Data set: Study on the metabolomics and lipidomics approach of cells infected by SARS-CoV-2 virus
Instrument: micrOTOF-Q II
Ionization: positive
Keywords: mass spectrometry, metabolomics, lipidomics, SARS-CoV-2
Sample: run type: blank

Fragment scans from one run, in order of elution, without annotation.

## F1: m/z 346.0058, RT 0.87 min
95.0634   162; 97.0709   205; 98.0769   149; 99.0878   308; 99.9736   112; 111.0882   265; 112.0977   875; 113.0878   177; 116.9779   121; 130.9773   125;
131.9748   106; 133.9858   165; 145.9825   84; 146.9594   81; 149.9852   118; 230.0060   174; 258.0305   430; 299.0654   180; 302.0215   999; 303.0163   81;
306.1198   118; 309.8276   137

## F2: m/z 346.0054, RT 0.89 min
97.0671   239; 99.0949   188; 100.9580   57; 107.0873   165; 111.0842   161; 112.0964   841; 115.9331   151; 116.0122   168; 118.9489   141; 145.9903   121;
146.9568   192; 234.1508   121; 257.8689   57; 258.0309   346; 258.2361   67; 301.7592   47; 302.0219   999; 302.7965   64; 303.0303   124; 303.2184   17;
328.9925   145

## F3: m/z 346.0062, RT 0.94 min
96.0816   106; 97.0594   98; 98.0801   126; 100.9472   120; 111.0872   74; 112.0988   756; 118.0616   38; 130.9984   112; 131.9653   93; 187.2381   96;
258.0091   16; 258.7760   57; 260.0360   44; 281.7401   60; 300.8912   22; 301.7102   49; 302.0174   999; 303.0205   521; 303.7337   22

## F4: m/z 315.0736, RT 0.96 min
108.9475   147; 313.1243   206; 315.0781   999

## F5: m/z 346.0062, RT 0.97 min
89.9351   49; 97.0704   196; 98.0744   98; 99.9833   57; 111.0884   135; 112.0956   553; 114.9259   61; 127.9815   94; 143.0001   102; 165.9717   77;
257.0114   67; 258.0219   112; 259.0610   73; 260.0096   53; 280.0129   96; 284.2908   55; 300.0261   73; 302.0156   999; 303.0091   177; 303.2754   51;
328.0819   104; 346.0081   157

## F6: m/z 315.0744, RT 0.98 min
111.0362   387; 115.0521   999; 238.9420   795

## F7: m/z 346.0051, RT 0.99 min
97.0743   298; 98.0862   159; 99.0821   182; 100.9515   101; 111.0059   147; 111.9908   43; 112.0993   538; 113.1141   213; 113.9567   124; 114.9335   46;
114.9947   74; 116.9588   213; 128.9438   70; 159.0161   101; 253.0535   151; 258.0272   190; 259.0250   124; 263.1125   50; 301.7292   81; 302.0113   999;
302.7863   54; 303.0337   341

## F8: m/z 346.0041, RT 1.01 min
97.0791   512; 97.9892   98; 98.0747   197; 107.0658   33; 111.0904   340; 112.0935   659; 115.9719   127; 126.9644   119; 128.9500   111; 132.9986   164;
146.9912   176; 156.0852   143; 162.0043   168; 258.0380   454; 261.0350   111; 268.7275   37; 284.0293   102; 301.8298   98; 302.0180   999; 302.3338   29;
303.0325   340; 304.0023   106

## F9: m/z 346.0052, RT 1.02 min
97.0689   635; 98.0744   298; 101.9524   106; 102.0572   192; 111.0914   141; 111.9594   67; 112.0938   999; 113.8989   47; 130.9633   153; 142.9566   168;
145.9826   110; 146.9905   106; 174.0107   161; 188.1062   121; 194.1115   31; 258.0238   231; 258.1320   172; 262.0226   204; 286.2073   67; 302.0269   987;
303.0130   478; 304.0592   67

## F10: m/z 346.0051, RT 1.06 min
95.0143   22; 97.0730   289; 98.0683   202; 101.8744   65; 111.1083   185; 112.0925   375; 113.1062   168; 114.9752   323; 128.9808   237; 155.9910   211;
161.9806   116; 258.0248   263; 260.0248   194; 262.2981   52; 270.8293   69; 299.0630   159; 301.7193   30; 302.0217   999; 303.0262   142; 311.0869   151;
311.2512   211; 346.0085   349

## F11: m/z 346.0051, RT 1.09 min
83.9491   90; 97.0710   303; 99.0763   141; 101.9593   274; 109.0917   47; 111.0921   346; 112.1005   999; 113.0962   155; 126.9822   137; 131.9611   123;
160.9901   155; 258.0366   191; 284.1736   61; 287.1480   105; 299.1965   141; 300.0556   119; 300.6910   40; 302.0217   580; 303.0182   213; 304.0101   418;
310.3087   137; 312.0941   47

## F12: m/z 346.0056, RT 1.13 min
87.9582   120; 95.0563   113; 97.0675   193; 111.0903   218; 112.1023   267; 123.9604   28; 132.9409   113; 144.0047   116; 244.8330   89; 258.0293   147;
285.3169   83; 298.3537   18; 300.0419   74; 302.0209   999; 302.2112   15; 302.7969   28; 303.1026   43; 304.0179   92; 322.1753   95; 342.1844   37;
342.4021   40

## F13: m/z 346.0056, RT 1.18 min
99.9417   81; 101.9611   189; 111.0640   72; 112.0971   999; 115.1248   89; 132.9720   141; 145.9975   117; 172.0258   197; 203.0019   109; 256.8768   141;
257.0442   173; 258.0263   145; 259.0456   137; 260.0274   81; 300.0256   81; 301.0295   117; 302.0154   866; 302.8212   72; 303.0244   141; 303.1252   81;
304.0422   137; 346.0063   109

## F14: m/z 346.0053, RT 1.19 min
97.0809   107; 100.0875   158; 102.0973   148; 111.0879   245; 112.0812   69; 112.9290   69; 113.0963   245; 116.9806   190; 118.0602   148; 132.9681   90;
133.1339   72; 258.0276   124; 258.7151   21; 259.0191   155; 268.8434   48; 275.0197   96; 300.0284   110; 300.2654   55; 302.0143   999; 302.1826   62;
302.6866   65; 303.0223   455

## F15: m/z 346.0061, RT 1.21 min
95.0514   123; 96.9180   26; 97.0744   298; 99.0854   320; 111.0831   190; 112.0952   999; 113.9675   119; 114.1424   149; 141.0016   168; 145.9859   119;
156.0867   153; 257.7436   78; 258.0330   481; 285.1816   37; 301.0284   108; 301.8056   186; 302.0161   973; 346.0057   168

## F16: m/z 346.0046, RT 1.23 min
83.0533   165; 97.0745   420; 98.0491   292; 99.0816   207; 100.9468   154; 109.9760   53; 111.0910   377; 112.0325   64; 112.1222   308; 113.1040   207;
118.0620   181; 127.9788   213; 129.0080   234; 130.9659   223; 158.0005   128; 175.9973   32; 258.3214   64; 302.0137   999; 303.0312   213

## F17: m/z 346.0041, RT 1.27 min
97.0732   285; 101.9635   214; 102.9498   201; 112.0958   410; 113.1005   375; 115.9740   219; 116.9810   103; 117.9645   192; 128.1077   89; 135.0748   31;
143.0300   165; 144.9974   147; 171.9791   143; 220.2371   58; 258.0338   428; 300.0247   147; 302.0101   999; 303.0345   103; 304.0257   192; 328.8974   116

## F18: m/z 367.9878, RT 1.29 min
110.9894   212; 123.0165   300; 124.9295   219; 238.2529   44; 264.9796   999; 265.7702   106; 265.9888   231; 274.1162   81; 278.8635   194; 281.9964   237;
307.0521   250; 322.2386   69; 323.9955   387; 326.1003   81; 346.9844   94

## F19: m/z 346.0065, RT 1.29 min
97.0488   84; 97.1154   66; 99.9497   189; 111.0844   594; 112.0942   392; 113.9593   167; 131.0025   185; 148.9846   106; 158.0190   167; 258.0339   172;
261.0439   136; 261.7355   75; 287.0465   79; 299.0512   229; 302.0238   999; 303.0217   330; 303.1074   251; 306.9161   75; 324.9730   75; 337.8759   88;
344.0063   97; 346.0029   158

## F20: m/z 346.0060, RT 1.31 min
97.0703   411; 111.1049   116; 112.0957   166; 112.9965   121; 136.0805   135; 284.0045   138; 289.0789   144; 302.0165   999; 303.0245   116; 305.2998   39

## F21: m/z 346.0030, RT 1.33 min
69.0506   86; 80.9876   112; 87.9795   32; 95.0616   128; 96.9684   38; 97.0721   175; 98.9750   102; 110.0668   163; 111.0926   124; 112.0175   38;
112.0978   782; 113.0953   48; 116.9404   124; 229.9971   128; 258.0201   460; 301.8801   19; 302.0154   999; 302.7461   54; 303.0800   22; 311.7841   67;
313.2121   77; 345.9982   217

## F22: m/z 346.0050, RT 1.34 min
95.8783   33; 97.0685   127; 98.9647   113; 99.0847   111; 101.9651   119; 112.0958   756; 113.0993   72; 115.9718   86; 118.1148   17; 129.9828   111;
131.0018   116; 147.0640   102; 258.0223   274; 261.0204   119; 268.7679   50; 301.6851   47; 302.0186   999; 302.2061   47; 303.0144   296; 320.3771   72;
346.0068   97

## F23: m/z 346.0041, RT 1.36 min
97.0719   363; 100.9452   76; 105.0322   176; 111.0860   277; 112.1062   270; 114.9545   124; 121.8460   41; 127.9699   48; 171.0204   128; 258.0423   156;
285.0128   149; 289.0024   156; 298.7049   21; 301.8243   66; 302.0112   999; 303.0253   107; 317.6843   142; 346.0060   138

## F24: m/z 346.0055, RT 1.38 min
97.0717   413; 109.9695   220; 111.0852   413; 112.0899   889; 113.1003   528; 114.9309   214; 116.9885   63; 130.9709   78; 131.1615   52; 132.9832   251;
142.8759   68; 156.9970   251; 158.0067   136; 235.7756   110; 258.0234   664; 259.0401   120; 298.0811   110; 302.0214   999; 303.0403   256; 303.7282   26;
341.8842   131; 346.0030   209

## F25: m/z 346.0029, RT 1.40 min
99.0880   211; 99.9558   207; 111.0883   233; 112.0970   999; 113.0953   202; 114.9436   154; 258.0178   114; 259.0184   97; 273.2396   189; 302.0226   713;
303.0105   317; 305.0492   207; 307.9611   31; 329.3235   57

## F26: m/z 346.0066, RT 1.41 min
96.8831   34; 97.0681   835; 97.9645   179; 98.0737   174; 99.0891   425; 100.0799   232; 111.0906   145; 112.0959   632; 145.9889   198; 258.0277   285;
261.0045   193; 299.0485   130; 300.6868   82; 301.8018   34; 302.0130   999; 302.7700   72; 303.0229   203; 308.3791   77; 343.1769   58; 346.0103   367

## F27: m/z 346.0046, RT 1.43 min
95.0560   145; 97.0204   97; 99.0899   250; 99.9796   129; 111.0876   314; 112.0975   999; 113.1145   153; 116.9354   32; 117.9625   157; 132.9406   129;
135.9256   109; 145.9778   157; 241.9905   181; 258.0424   181; 258.2191   32; 259.8441   68; 300.2573   64; 302.0153   745; 302.8344   36; 303.0438   101;
304.0111   169

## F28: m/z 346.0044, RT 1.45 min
97.0698   387; 110.9834   53; 111.0859   722; 112.0951   999; 113.1037   334; 116.9810   171; 124.9705   110; 127.9949   159; 136.0542   114; 145.9760   130;
146.9779   139; 156.0847   220; 176.0126   118; 236.2249   130; 258.0291   730; 259.9962   143; 301.8006   69; 302.0169   603; 302.1505   57; 302.2993   61;
303.0201   196; 304.8056   77

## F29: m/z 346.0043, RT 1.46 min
97.0727   597; 98.0677   184; 99.0884   160; 110.0554   218; 111.1152   126; 112.1092   999; 113.0975   175; 114.9826   233; 128.9829   126; 148.9749   267;
185.0491   165; 221.9198   63; 243.0136   92; 258.0211   344; 299.0496   165; 300.0153   141; 300.9977   150; 302.0219   708; 302.1811   53; 303.0332   145;
309.8162   116

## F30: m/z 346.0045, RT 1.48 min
97.0698   322; 98.9623   104; 109.9566   229; 111.0868   414; 111.9742   115; 112.0975   999; 113.0178   59; 113.1005   451; 114.9244   292; 120.0037   118;
128.9766   137; 140.0076   115; 154.0228   89; 237.1169   48; 258.0439   300; 259.0311   215; 284.0429   107; 302.0160   851; 303.0270   255; 303.7614   44;
304.9961   59; 309.0854   152

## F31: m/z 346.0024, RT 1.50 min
97.9571   138; 98.0720   110; 99.0969   158; 99.9601   152; 101.9657   85; 112.0982   999; 113.1041   198; 122.9963   82; 131.9710   85; 132.9934   107;
167.9967   34; 244.2294   65; 258.0263   322; 259.0567   82; 270.8975   45; 301.8875   34; 302.0190   878; 302.1786   17; 302.7177   51; 303.0308   76

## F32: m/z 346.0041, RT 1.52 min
95.0570   335; 97.0726   319; 100.9554   216; 111.1092   286; 112.1063   502; 114.9842   227; 115.9705   65; 116.9266   119; 145.9944   248; 148.9715   200;
157.0257   86; 256.9380   113; 258.0217   313; 261.0609   211; 268.0779   238; 297.1306   221; 302.0183   999; 303.0139   373; 304.0235   92; 313.3668   119;
323.2834   113; 340.3696   330

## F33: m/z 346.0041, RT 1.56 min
95.9143   68; 97.0698   168; 99.0894   110; 100.9484   113; 101.9603   133; 111.0993   220; 112.0983   951; 115.9690   84; 117.9499   78; 131.9677   142;
142.8572   139; 157.9845   55; 169.0143   213; 195.2246   129; 210.8964   45; 258.0316   184; 300.9625   23; 302.0179   999; 302.7578   36; 303.0216   149;
304.0062   113; 307.2509   126

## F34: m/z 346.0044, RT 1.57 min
97.0095   73; 97.0718   353; 98.0869   197; 99.0902   522; 111.1093   298; 111.9843   211; 112.0930   605; 113.1055   119; 113.9536   170; 116.8780   64;
174.7957   50; 242.9989   192; 258.0274   344; 258.8807   82; 287.0066   151; 301.7314   60; 302.0275   999; 303.0057   96; 304.0235   151; 305.1010   87;
336.2083   50; 346.0002   119

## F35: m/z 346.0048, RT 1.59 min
97.9700   83; 98.0743   71; 111.0865   129; 112.0979   332; 113.1160   92; 113.9645   83; 115.9696   50; 127.9774   100; 131.9741   102; 132.9791   100;
133.9891   83; 145.9890   163; 160.0091   73; 256.8930   83; 258.0387   121; 270.9434   100; 275.8818   119; 300.0286   58; 302.0196   999; 303.0124   163;
334.7741   81; 346.0043   104

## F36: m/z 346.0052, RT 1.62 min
97.0722   296; 97.8860   30; 100.0947   86; 101.9680   101; 102.0482   215; 105.0602   42; 111.0827   417; 112.0950   400; 113.0975   111; 114.9739   141;
115.9654   79; 116.9820   106; 123.9429   101; 131.0028   94; 145.9916   89; 218.0364   39; 240.0576   89; 262.0137   116; 284.0364   39; 302.0144   999;
303.0121   202; 330.1497   64

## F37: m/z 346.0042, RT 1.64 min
80.0178   59; 97.0708   709; 99.0872   114; 105.0180   47; 111.0944   349; 112.0972   967; 113.1036   146; 116.9710   41; 117.9289   120; 118.9795   64;
130.9827   103; 156.0866   73; 158.0061   114; 257.8455   67; 288.0810   88; 290.9139   73; 300.8344   117; 302.0159   999; 303.0144   366; 303.1035   126;
303.3365   41; 331.8196   56

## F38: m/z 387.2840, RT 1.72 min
68.9868   62; 97.0639   281; 98.0551   270; 100.9641   52; 109.0640   999; 111.0497   172; 148.1285   182; 231.0040   42; 271.1941   224; 273.2170   31;
293.0188   156; 309.9346   182; 351.0620   182; 352.0029   229; 353.8232   146; 372.9397   177; 385.3214   161; 387.2808   827

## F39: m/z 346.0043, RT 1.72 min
90.9372   122; 97.0028   77; 97.0738   559; 97.9527   165; 99.0867   268; 111.1125   50; 112.0958   459; 113.0884   241; 113.9848   126; 116.9805   210;
117.9720   168; 127.9811   153; 145.9863   92; 212.0290   165; 258.0125   302; 258.3207   38; 259.0239   184; 302.0228   999; 302.8486   73; 303.0297   184;
304.6698   57; 307.2065   54

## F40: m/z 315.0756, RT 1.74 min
102.1198   158; 257.0906   147; 257.7118   88; 271.0657   84; 272.0542   88; 293.9085   29; 315.0763   999

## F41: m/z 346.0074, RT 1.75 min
56.9994   40; 95.0513   53; 97.0657   443; 99.0878   246; 101.9508   140; 105.0670   173; 111.0816   283; 112.0939   999; 113.1036   173; 114.9352   156;
116.9855   97; 131.9809   123; 148.9670   97; 258.0283   240; 289.9974   77; 293.2860   97; 299.9175   150; 302.0204   899; 303.0126   423; 303.8124   63;
314.8863   87; 321.7390   77

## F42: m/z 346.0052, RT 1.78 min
59.0272   48; 97.0713   221; 98.0707   128; 99.0814   48; 99.9434   122; 99.9805   102; 102.0490   77; 110.0702   114; 111.0790   51; 111.9562   139;
112.0930   851; 117.0213   97; 127.9785   82; 130.9625   128; 133.9942   111; 258.0388   176; 261.0106   125; 264.9679   74; 278.8824   51; 285.0269   122;
298.9516   54; 302.0190   999

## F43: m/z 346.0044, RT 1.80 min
95.0644   45; 97.0719   316; 98.9685   135; 99.0866   194; 109.9620   125; 110.9872   128; 111.0853   279; 112.0930   473; 113.1165   69; 113.9653   77;
127.9739   106; 144.9631   141; 157.0059   125; 232.0419   117; 258.0196   173; 299.3568   45; 301.3020   53; 301.8377   45; 302.0189   999; 303.0195   117;
330.7779   48; 346.0084   226

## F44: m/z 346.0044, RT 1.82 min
97.0746   312; 98.0745   117; 99.9394   104; 100.9556   182; 111.0855   310; 111.9621   39; 112.0970   916; 113.0885   81; 113.9595   107; 114.9371   138;
143.9865   94; 156.9947   91; 169.0239   125; 183.9259   75; 183.9979   42; 256.0454   44; 258.0968   112; 302.0229   999; 303.0275   140; 304.0250   107;
342.0033   112; 343.0504   81

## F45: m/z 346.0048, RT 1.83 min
96.0671   231; 97.0702   666; 98.0826   248; 99.0912   344; 108.9772   243; 109.9834   243; 111.0959   429; 112.0955   999; 113.1046   169; 115.9710   237;
116.9462   271; 117.9492   192; 134.9846   243; 141.0988   271; 156.0950   237; 158.0523   316; 172.0405   141; 258.0836   243; 299.0456   141; 302.0089   333;
303.0324   299; 346.0018   564

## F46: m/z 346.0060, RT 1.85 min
97.0689   290; 99.0890   203; 102.9490   62; 105.0653   181; 105.9656   112; 110.9783   72; 112.1004   999; 116.8909   83; 127.9713   90; 131.9693   54;
134.9555   188; 154.0139   138; 159.9581   159; 202.8795   72; 258.0448   166; 259.0193   101; 302.0119   460; 302.8682   94; 303.0227   253; 312.1063   159;
327.0789   119; 346.0015   152

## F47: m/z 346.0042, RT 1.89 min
98.0764   132; 99.0874   182; 100.0913   154; 101.9563   100; 111.0847   804; 112.0347   32; 112.0966   999; 113.0941   186; 114.9684   173; 115.1539   73;
128.9642   145; 130.9636   350; 143.9921   150; 258.0229   281; 302.0301   572; 302.2991   59; 303.0221   454; 305.0512   123; 316.1513   209; 346.0056   250

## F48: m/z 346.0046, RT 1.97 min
95.0586   115; 97.0642   278; 98.9776   87; 112.0996   483; 113.1014   139; 114.9254   130; 114.9779   87; 146.9692   63; 175.9814   100; 187.0322   100;
259.0178   223; 267.7959   57; 294.9142   81; 300.0494   112; 301.7405   66; 302.0172   999; 302.2115   60; 303.0602   118; 304.0308   109; 319.1187   97;
331.0081   94; 346.0015   253

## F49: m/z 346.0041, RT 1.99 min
95.0583   177; 96.9521   119; 97.0799   179; 98.9828   81; 111.0978   132; 111.9780   63; 112.0959   748; 113.1381   78; 113.9858   76; 128.0672   25;
131.9713   233; 148.9753   27; 149.9873   101; 258.0596   65; 299.1302   47; 301.0175   107; 301.7354   25; 301.8851   25; 302.0138   999; 303.0208   141;
344.0764   69

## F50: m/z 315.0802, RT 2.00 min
101.9942   71; 102.1252   431; 257.0665   53; 315.0833   999

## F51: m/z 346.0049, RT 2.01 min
97.0717   755; 98.0735   258; 99.0854   517; 99.9761   78; 106.0442   44; 112.1001   478; 113.0969   195; 117.9545   214; 127.9755   171; 132.9733   200;
134.0085   88; 142.9697   219; 159.9937   141; 183.1577   54; 258.0305   609; 259.0219   200; 285.0731   234; 301.0230   171; 302.0144   999; 302.7485   117;
303.0187   409; 346.0042   244

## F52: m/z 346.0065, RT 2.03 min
97.0707   436; 98.0813   170; 99.0822   114; 111.0938   540; 112.1015   876; 113.0863   52; 113.9601   147; 116.0119   246; 131.9681   128; 134.9999   166;
145.9944   180; 150.9695   147; 155.0040   66; 258.0123   715; 293.8792   128; 301.7768   52; 301.8607   57; 302.0165   999; 303.0373   161; 304.0334   147;
313.2644   147; 331.7390   151

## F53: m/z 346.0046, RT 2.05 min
97.0826   211; 98.0752   259; 99.1063   192; 111.0911   207; 112.1013   384; 114.9525   250; 115.0562   178; 116.9819   336; 128.9438   187; 131.9673   125;
164.9668   187; 172.0327   139; 173.9997   159; 199.0096   154; 229.9987   226; 258.0182   567; 301.0092   178; 302.0235   999; 302.1591   173; 303.0325   154;
317.7141   120; 346.0031   259

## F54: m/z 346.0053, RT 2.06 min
97.0704   135; 98.0488   131; 99.0875   352; 101.9664   154; 102.1397   166; 111.0057   211; 111.0980   147; 112.0938   958; 114.9652   160; 125.9461   51;
134.9580   141; 217.9873   125; 258.0449   58; 299.0427   83; 300.0202   74; 302.0139   999; 302.1341   128; 303.0252   314; 304.0117   118; 304.9331   45;
310.9700   125; 344.0150   170

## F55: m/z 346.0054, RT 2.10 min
97.0702   208; 98.9522   82; 111.0858   385; 112.0975   272; 113.0536   134; 113.1015   265; 130.8635   51; 133.9878   113; 165.8745   131; 168.0254   41;
169.0319   87; 172.0255   80; 243.0038   92; 258.0125   67; 259.0297   195; 276.0174   69; 300.9032   72; 301.7025   41; 302.0204   999; 303.0171   154;
305.9153   46; 312.2559   103

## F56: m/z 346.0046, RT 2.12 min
96.9724   101; 97.0680   543; 97.9607   98; 99.0859   124; 111.0845   210; 112.0957   598; 113.1031   101; 113.9729   78; 115.9693   127; 127.9711   101;
131.9745   96; 145.9794   109; 146.9780   98; 149.9583   91; 160.9642   85; 174.0107   109; 199.0269   111; 258.0277   277; 301.0435   228; 302.0189   999;
303.0446   91; 304.1059   91

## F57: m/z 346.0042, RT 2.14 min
97.0774   104; 98.0763   81; 99.0844   97; 100.9520   112; 111.0813   383; 112.0946   941; 112.9518   86; 117.9929   76; 119.0019   81; 143.9915   128;
148.9734   125; 258.0269   167; 258.8793   31; 259.0245   78; 259.7677   39; 300.3563   21; 302.0162   999; 303.0040   70; 308.0449   16; 346.0074   97

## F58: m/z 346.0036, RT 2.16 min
96.9536   143; 97.0681   387; 97.9818   250; 98.0753   232; 111.0964   351; 112.1167   196; 113.0981   238; 141.9753   166; 145.9861   280; 148.9721   220;
257.8977   36; 258.0251   541; 259.0372   327; 260.0580   232; 298.0402   190; 300.0115   196; 300.8604   107; 302.0150   999; 303.0175   149; 346.0041   309

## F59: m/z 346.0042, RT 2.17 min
95.0544   587; 98.0757   206; 99.9412   144; 100.0943   179; 101.9575   393; 109.1187   54; 111.0904   280; 112.0936   222; 115.9436   140; 120.0252   66;
128.9452   113; 130.9966   132; 149.0555   140; 172.0279   187; 256.0316   136; 258.0315   389; 259.0261   136; 263.1667   124; 301.0269   167; 302.0201   999;
302.1923   148; 303.0128   155

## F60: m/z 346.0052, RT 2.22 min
82.9353   104; 97.0682   257; 99.9364   112; 100.0955   152; 111.1002   301; 112.0919   826; 113.0936   229; 129.9873   169; 133.9892   185; 136.0568   197;
256.7684   52; 258.0315   409; 259.0580   36; 300.0166   144; 301.6951   44; 301.8843   92; 302.0128   999; 303.0117   120; 307.8280   173; 346.0033   160

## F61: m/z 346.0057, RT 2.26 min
82.9377   123; 96.0631   306; 97.0706   523; 97.9896   159; 98.0737   159; 99.9420   282; 102.0477   288; 111.1041   335; 112.0967   899; 113.1020   165;
114.9678   282; 115.9438   394; 130.9575   311; 133.9828   194; 164.9969   282; 212.0288   347; 258.0271   699; 285.2186   147; 290.7888   217; 300.0401   188;
302.0218   999; 303.0372   294

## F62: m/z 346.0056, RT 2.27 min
98.9718   105; 99.0791   227; 110.0781   133; 111.0849   224; 112.0983   405; 113.1000   136; 117.0448   122; 258.0349   468; 260.0330   143; 300.0258   161;
301.1456   49; 302.0117   999; 302.2440   24; 303.0048   70

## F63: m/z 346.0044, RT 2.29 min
97.0695   212; 101.9685   102; 102.1259   88; 111.0956   224; 112.0949   228; 113.0968   97; 113.9380   25; 116.9897   69; 120.0839   113; 127.9741   111;
136.0505   120; 145.9776   55; 146.9917   74; 258.0283   355; 276.0309   95; 284.0232   95; 299.9864   83; 302.0207   999; 303.0144   293; 309.7707   37
